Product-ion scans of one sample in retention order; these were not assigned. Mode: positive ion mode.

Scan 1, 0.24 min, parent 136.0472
over 30%: m/z 110.0342; 119.0343
10 to 30%: m/z 78.0340; 91.0524; 92.0238; 92.0483; 94.0645; 107.0479
up to 10%: m/z 70.0644; 79.0387; 82.0373; 93.0569; 109.0490

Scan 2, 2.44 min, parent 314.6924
over 30%: m/z 149.0588
10 to 30%: m/z 102.0898; 105.0307; 123.1147; 129.1002; 245.1253
up to 10%: m/z 70.0656; 81.0698; 116.0664; 150.0672; 155.0780; 175.1161

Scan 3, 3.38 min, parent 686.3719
over 30%: m/z 155.0796; 383.1916; 514.2872
10 to 30%: m/z 240.1721; 247.1282; 268.1628; 515.2922
up to 10%: m/z 156.0801; 172.1074; 229.1181; 269.1682; 286.1409; 327.1689; 384.1954; 401.2051; 412.2560; 422.2401; 516.2919; 622.0319; 668.3541; 686.3732

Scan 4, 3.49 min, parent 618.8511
over 30%: m/z 477.9892; 540.0065; 558.0178
10 to 30%: m/z 331.9538; 393.9710; 413.9767; 415.9726; 455.9850; 475.9944
up to 10%: m/z 269.9376; 287.9483; 289.9420; 351.9591; 353.9554; 457.9811; 541.0087

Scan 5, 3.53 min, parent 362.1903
over 30%: m/z 227.0569; 362.1895
10 to 30%: m/z 98.0574; 105.0338; 163.0754

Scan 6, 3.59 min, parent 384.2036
over 30%: m/z 384.2027
10 to 30%: m/z 381.6904
up to 10%: m/z 84.0790; 110.0699; 381.1917

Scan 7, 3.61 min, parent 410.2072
over 30%: m/z 114.0652
10 to 30%: m/z 107.0485; 410.2068
up to 10%: m/z 115.0676; 133.0648

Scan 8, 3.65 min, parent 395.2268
over 30%: m/z 392.1960; 393.1985
10 to 30%: m/z 107.0475; 133.0857
up to 10%: m/z 89.0586; 108.0502; 184.1681; 258.1592; 259.1598; 287.1559; 299.1541; 364.2003; 365.2022

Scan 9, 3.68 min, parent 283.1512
over 30%: m/z 85.0280
10 to 30%: m/z 206.1624; 283.1520
up to 10%: m/z 129.0744; 144.1030; 227.1258; 234.1594; 252.1687

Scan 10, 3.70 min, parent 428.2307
over 30%: m/z 136.0599; 428.2291
10 to 30%: m/z 107.0486; 232.0743
up to 10%: m/z 89.0578

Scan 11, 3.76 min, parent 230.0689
over 30%: m/z 105.0328; 160.9897; 179.0006; 197.0115
10 to 30%: m/z 77.0381; 145.0160; 147.9826; 149.0579
up to 10%: m/z 100.9901; 106.0362; 116.9996; 150.0606; 165.9921; 180.0039; 184.0020; 215.0228

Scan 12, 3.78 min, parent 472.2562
over 30%: m/z 472.2554
up to 10%: m/z 89.0596; 133.0860; 177.1100; 233.0767; 261.1128; 262.1146; 263.1223; 469.2462; 469.3495; 469.7513

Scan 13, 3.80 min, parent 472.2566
over 30%: m/z 472.2558
10 to 30%: m/z 261.1100
up to 10%: m/z 102.0680; 129.1001; 136.0743; 233.0749; 263.1213; 469.2441; 469.7462; 470.2503

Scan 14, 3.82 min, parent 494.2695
over 30%: m/z 494.2689
up to 10%: m/z 89.0576; 120.0774; 133.0845; 166.0902; 177.1094; 233.0754; 251.1665; 491.2634; 491.7609; 492.2619

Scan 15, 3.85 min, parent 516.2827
over 30%: m/z 516.2834
up to 10%: m/z 89.0603; 133.0861; 166.0886; 177.1108; 233.0754; 513.2744; 513.7699

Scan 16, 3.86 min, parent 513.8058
over 30%: m/z 144.0784; 177.1123; 233.0788

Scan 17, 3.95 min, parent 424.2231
over 30%: m/z 107.0484
10 to 30%: m/z 205.1216
up to 10%: m/z 99.0783; 108.0533; 114.0635; 131.0008; 206.1264

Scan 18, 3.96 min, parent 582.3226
over 30%: m/z 582.3218
up to 10%: m/z 89.0576; 144.0764; 166.0903; 177.1083; 579.3167; 579.8066

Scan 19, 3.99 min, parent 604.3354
over 30%: m/z 604.3345
up to 10%: m/z 89.0584; 133.0849; 144.0788; 177.1100; 601.3204; 601.8267; 602.3301

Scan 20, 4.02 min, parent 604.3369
over 30%: m/z 604.3372
up to 10%: m/z 87.0435; 89.0592; 133.0844; 144.0781; 177.1092; 337.1037; 601.3270; 601.8348; 602.3442

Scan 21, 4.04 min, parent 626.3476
over 30%: m/z 623.0330; 626.3458
10 to 30%: m/z 541.0079; 624.0334

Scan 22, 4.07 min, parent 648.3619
over 30%: m/z 648.3618
10 to 30%: m/z 337.1051
up to 10%: m/z 129.1046; 133.0835; 144.0757; 155.0826; 177.1125; 338.1129; 507.2835; 645.8618

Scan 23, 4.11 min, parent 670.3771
over 30%: m/z 670.3768
10 to 30%: m/z 133.0846; 177.1112
up to 10%: m/z 89.0589; 120.0804; 124.0788; 622.0277

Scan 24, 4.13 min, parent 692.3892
over 30%: m/z 692.3877
up to 10%: m/z 89.0587; 120.0750; 124.0787; 129.1022; 133.0838; 159.0911; 177.1142; 375.1699; 622.0231

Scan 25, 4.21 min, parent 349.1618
over 30%: m/z 349.1620
10 to 30%: m/z 130.9969; 182.1266; 211.0629; 333.2031

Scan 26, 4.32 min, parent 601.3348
over 30%: m/z 601.3330
10 to 30%: m/z 133.0845
up to 10%: m/z 144.0778; 177.1144; 336.1348; 599.3270

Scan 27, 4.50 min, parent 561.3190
over 30%: m/z 261.1088; 295.0861; 323.0802
10 to 30%: m/z 160.9898; 179.0006; 262.1129; 277.0708; 313.0963; 324.0823; 341.0893
up to 10%: m/z 89.0589; 177.1124; 197.0114; 210.1172; 278.0800; 296.0841; 325.2011

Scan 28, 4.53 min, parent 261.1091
over 30%: m/z 261.1078
10 to 30%: m/z 131.0002
up to 10%: m/z 123.0794; 158.9280; 160.9887; 162.9954; 178.9978; 182.9963; 197.0084; 198.0144

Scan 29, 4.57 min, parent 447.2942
over 30%: m/z 447.2916
10 to 30%: m/z 160.9906
up to 10%: m/z 178.9987; 261.1029; 262.1122

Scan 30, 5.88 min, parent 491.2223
over 30%: m/z 149.0591; 334.0952; 475.1049
10 to 30%: m/z 105.0332; 184.0720; 335.0985; 371.0825; 491.2242
up to 10%: m/z 150.0633; 160.9902; 178.9993; 197.0103; 249.0449; 267.0527; 271.1148; 285.0605; 337.1104; 372.0825; 375.1382; 399.0710; 476.1099; 489.3339

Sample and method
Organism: Homo sapiens
Instrument: maXis
Preparation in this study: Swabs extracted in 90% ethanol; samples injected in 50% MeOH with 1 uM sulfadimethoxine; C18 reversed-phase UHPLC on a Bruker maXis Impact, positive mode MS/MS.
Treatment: before probiotic supplement
Material: vaginal swab
Clinical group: pregnant
Method: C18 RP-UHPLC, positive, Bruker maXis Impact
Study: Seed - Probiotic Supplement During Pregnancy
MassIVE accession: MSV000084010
